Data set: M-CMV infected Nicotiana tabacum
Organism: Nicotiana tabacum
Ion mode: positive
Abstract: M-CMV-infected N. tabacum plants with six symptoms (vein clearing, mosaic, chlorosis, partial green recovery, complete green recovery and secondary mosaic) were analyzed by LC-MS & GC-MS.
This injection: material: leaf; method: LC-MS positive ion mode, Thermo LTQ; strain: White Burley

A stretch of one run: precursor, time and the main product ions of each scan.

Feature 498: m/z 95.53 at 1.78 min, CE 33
{"data": [[95.88, 100], [67.06, 1]]}

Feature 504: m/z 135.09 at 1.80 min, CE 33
{"data": [[88.94, 100], [135.03, 19]]}

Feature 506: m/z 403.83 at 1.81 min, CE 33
{"data": [[305.25, 100], [233.11, 60], [313.86, 41], [224.07, 29], [386.09, 25], [162.92, 14], [288.31, 7], [290.29, 4], [313.17, 4], [144.97, 3]]}

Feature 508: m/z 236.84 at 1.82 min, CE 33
{"data": [[220.05, 100], [219.09, 85], [163.08, 45], [158.92, 41], [218.15, 36], [203.95, 28], [176.09, 27], [177.13, 15], [201.06, 14], [190.67, 14], [189.83, 13], [205.08, 11], [207.09, 11], [193.16, 10], [160.13, 9], [88.10, 8], [208.09, 6], [132.91, 6], [222.93, 6], [181.13, 6], [228.87, 5], [180.27, 5]]}

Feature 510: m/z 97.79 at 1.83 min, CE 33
{"data": [[97.86, 100], [68.87, 4], [55.01, 2], [69.89, 1]]}

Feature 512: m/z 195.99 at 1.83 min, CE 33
{"data": [[163.82, 100], [163.09, 13], [178.06, 4], [177.09, 4], [181.85, 4], [178.99, 3]]}

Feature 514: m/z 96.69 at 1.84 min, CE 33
{"data": [[96.94, 100], [68.98, 1]]}

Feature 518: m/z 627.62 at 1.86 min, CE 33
{"data": [[219.13, 100], [570.56, 94], [544.48, 82], [571.50, 24], [584.44, 23], [545.49, 22], [285.25, 12], [188.04, 11], [465.37, 11], [211.17, 10], [220.04, 9], [391.44, 8], [596.63, 7], [585.48, 6], [193.12, 5], [267.28, 4], [447.59, 4], [609.67, 3], [466.52, 3], [201.20, 3]]}

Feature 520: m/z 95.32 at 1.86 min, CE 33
{"data": [[93.82, 100]]}

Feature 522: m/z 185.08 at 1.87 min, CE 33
{"data": [[133.92, 100], [166.98, 11], [110.05, 4], [166.07, 4], [168.04, 4]]}

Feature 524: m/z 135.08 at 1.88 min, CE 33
{"data": [[88.87, 100], [135.12, 28]]}

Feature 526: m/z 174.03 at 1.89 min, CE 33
{"data": [[127.95, 100], [127.15, 73], [126.31, 15], [157.03, 5], [155.95, 5]]}

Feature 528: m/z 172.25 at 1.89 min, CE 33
{"data": [[126.97, 100], [126.08, 92], [125.01, 27], [154.94, 6], [156.02, 4], [123.95, 4]]}

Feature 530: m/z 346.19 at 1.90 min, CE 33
{"data": [[173.98, 100], [173.01, 83], [172.11, 66], [127.09, 5], [128.09, 4], [126.16, 3]]}

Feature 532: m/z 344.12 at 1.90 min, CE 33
{"data": [[172.12, 100], [173.07, 55], [171.14, 50], [174.15, 16], [125.98, 4], [125.02, 4]]}

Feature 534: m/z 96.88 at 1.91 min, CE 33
{"data": [[96.87, 100], [95.90, 45]]}

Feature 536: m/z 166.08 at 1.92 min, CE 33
{"data": [[119.89, 100], [149.11, 4]]}

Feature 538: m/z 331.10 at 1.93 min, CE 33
{"data": [[165.98, 100], [120.01, 8]]}

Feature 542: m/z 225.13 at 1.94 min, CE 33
{"data": [[179.12, 100], [178.19, 15], [180.08, 10], [207.08, 7], [208.01, 7]]}

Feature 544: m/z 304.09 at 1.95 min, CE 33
{"data": [[286.87, 100], [199.04, 22], [286.17, 15]]}

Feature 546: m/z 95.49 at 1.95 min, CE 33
{"data": [[94.90, 100]]}

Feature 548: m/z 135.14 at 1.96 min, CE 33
{"data": [[88.96, 100], [135.18, 31]]}

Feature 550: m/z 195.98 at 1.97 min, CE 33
{"data": [[163.93, 100], [149.93, 78], [181.73, 5], [176.97, 4], [178.06, 4]]}

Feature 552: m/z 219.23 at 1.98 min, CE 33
{"data": [[200.99, 100], [173.03, 88], [132.09, 53], [202.13, 5], [174.09, 4]]}

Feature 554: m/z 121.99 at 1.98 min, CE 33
{"data": [[104.86, 100], [121.96, 31]]}

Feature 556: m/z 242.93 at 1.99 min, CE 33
{"data": [[122.03, 100], [104.85, 4], [225.05, 4]]}

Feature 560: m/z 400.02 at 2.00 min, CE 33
{"data": [[122.02, 100], [279.08, 31]]}

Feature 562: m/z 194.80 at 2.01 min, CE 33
{"data": [[161.92, 100], [163.04, 97], [121.92, 96], [176.98, 53], [176.08, 35], [134.98, 26], [133.13, 14], [179.67, 11], [134.03, 11], [101.93, 11], [149.01, 10], [167.06, 10], [90.93, 9], [89.00, 9], [147.86, 8], [137.87, 8], [178.02, 7], [127.00, 6], [150.98, 6], [166.05, 5], [57.86, 4], [152.89, 4]]}

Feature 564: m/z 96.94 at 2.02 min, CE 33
{"data": [[96.90, 100], [69.03, 2]]}

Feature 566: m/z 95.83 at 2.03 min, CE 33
{"data": [[94.94, 100], [95.88, 85]]}

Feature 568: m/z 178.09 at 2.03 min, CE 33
{"data": [[178.08, 100], [161.00, 17], [149.95, 16], [137.08, 14], [145.96, 11], [159.97, 8], [159.05, 7], [149.29, 7], [135.00, 5], [131.87, 5], [87.96, 3], [138.05, 3], [130.87, 3], [145.00, 3], [163.85, 3], [132.90, 2], [136.00, 2], [123.09, 2], [133.90, 2], [151.10, 2], [120.98, 2], [148.05, 2]]}

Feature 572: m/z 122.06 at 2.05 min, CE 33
{"data": [[104.87, 100], [122.06, 30]]}

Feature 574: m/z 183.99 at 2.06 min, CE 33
{"data": [[166.95, 100], [123.96, 20], [165.05, 3]]}

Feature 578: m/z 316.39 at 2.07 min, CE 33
{"data": [[216.08, 100], [176.09, 13], [217.04, 10], [260.14, 5], [159.11, 4], [184.05, 3]]}

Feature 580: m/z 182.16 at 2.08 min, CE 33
{"data": [[151.06, 100], [133.98, 54], [132.99, 34], [134.95, 23], [152.10, 10], [164.09, 8], [83.88, 7], [122.97, 5], [106.97, 5], [165.02, 4], [136.03, 4], [150.04, 4], [163.06, 4], [148.90, 3]]}

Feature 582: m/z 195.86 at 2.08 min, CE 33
{"data": [[163.93, 100], [162.96, 13], [178.09, 6], [181.75, 5], [177.19, 4], [165.05, 3], [178.99, 3]]}

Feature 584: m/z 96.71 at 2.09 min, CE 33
{"data": [[96.89, 100], [68.88, 1], [54.93, 1]]}

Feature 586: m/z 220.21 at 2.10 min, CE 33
{"data": [[202.10, 100], [89.90, 35], [184.17, 22], [174.11, 4], [115.96, 3], [203.08, 3]]}

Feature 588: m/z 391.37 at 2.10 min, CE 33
{"data": [[219.20, 100], [148.85, 37], [162.16, 16], [220.27, 13], [188.09, 10], [279.15, 9], [166.99, 8], [163.18, 5], [308.38, 4], [373.40, 4], [334.29, 3], [170.16, 3]]}

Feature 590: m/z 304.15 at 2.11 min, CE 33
{"data": [[286.89, 100], [286.27, 17], [199.03, 16]]}

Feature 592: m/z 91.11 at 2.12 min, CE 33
{"data": [[89.94, 100], [90.89, 45]]}

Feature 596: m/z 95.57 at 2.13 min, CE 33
{"data": [[95.85, 100], [66.90, 1]]}

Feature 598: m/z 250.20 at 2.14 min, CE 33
{"data": [[83.90, 100], [136.00, 23]]}

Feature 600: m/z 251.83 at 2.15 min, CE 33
{"data": [[235.17, 100], [234.51, 26], [83.94, 16], [85.00, 11], [136.09, 8], [137.00, 8], [233.27, 6], [220.13, 4], [177.05, 4], [138.88, 4]]}

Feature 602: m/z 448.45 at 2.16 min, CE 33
{"data": [[259.23, 100], [301.16, 79], [430.40, 68], [406.37, 51], [319.20, 38], [284.18, 35], [302.12, 31], [431.33, 26], [260.15, 13], [277.26, 10], [388.25, 9], [407.44, 9], [285.33, 7], [413.14, 5], [402.39, 5], [320.29, 5], [303.17, 4], [432.50, 3]]}

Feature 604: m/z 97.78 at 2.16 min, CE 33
{"data": [[97.96, 100], [69.01, 4]]}

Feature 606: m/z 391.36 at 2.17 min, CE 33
{"data": [[219.08, 100], [148.96, 17], [162.07, 17], [220.14, 12], [188.07, 9], [279.07, 6], [334.36, 5], [166.81, 4], [170.01, 4], [308.30, 4], [162.98, 4], [165.12, 3]]}

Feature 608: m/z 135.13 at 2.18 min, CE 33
{"data": [[88.95, 100], [135.07, 28], [106.88, 3]]}

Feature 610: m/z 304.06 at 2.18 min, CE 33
{"data": [[286.85, 100], [199.06, 21], [285.70, 5]]}

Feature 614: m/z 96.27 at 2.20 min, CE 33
{"data": [[96.00, 100], [94.99, 57]]}

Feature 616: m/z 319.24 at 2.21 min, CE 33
{"data": [[277.17, 100], [284.20, 49], [302.18, 43], [301.16, 20], [278.13, 16], [303.08, 7], [285.15, 7]]}

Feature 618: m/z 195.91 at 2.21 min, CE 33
{"data": [[163.78, 100], [162.87, 11], [178.07, 6], [181.79, 4], [177.12, 4]]}

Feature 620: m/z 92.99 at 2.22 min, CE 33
{"data": [[93.01, 100], [60.88, 3], [84.88, 2], [75.02, 1], [59.90, 1]]}

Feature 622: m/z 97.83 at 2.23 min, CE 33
{"data": [[97.97, 100], [68.90, 4], [54.92, 2]]}

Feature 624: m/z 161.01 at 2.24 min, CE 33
{"data": [[143.92, 100]]}

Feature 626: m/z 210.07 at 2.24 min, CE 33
{"data": [[192.15, 100], [193.05, 38], [191.11, 26]]}

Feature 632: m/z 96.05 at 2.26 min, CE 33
{"data": [[95.86, 100], [94.95, 48]]}

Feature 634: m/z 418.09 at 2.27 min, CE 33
{"data": [[209.18, 100], [210.15, 83], [191.11, 28], [192.06, 28], [208.30, 12], [190.22, 8], [193.19, 7]]}

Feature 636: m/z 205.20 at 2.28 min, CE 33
{"data": [[187.97, 100]]}

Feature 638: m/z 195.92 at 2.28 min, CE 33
{"data": [[163.82, 100], [162.85, 11], [178.09, 6], [181.77, 4], [177.10, 3]]}
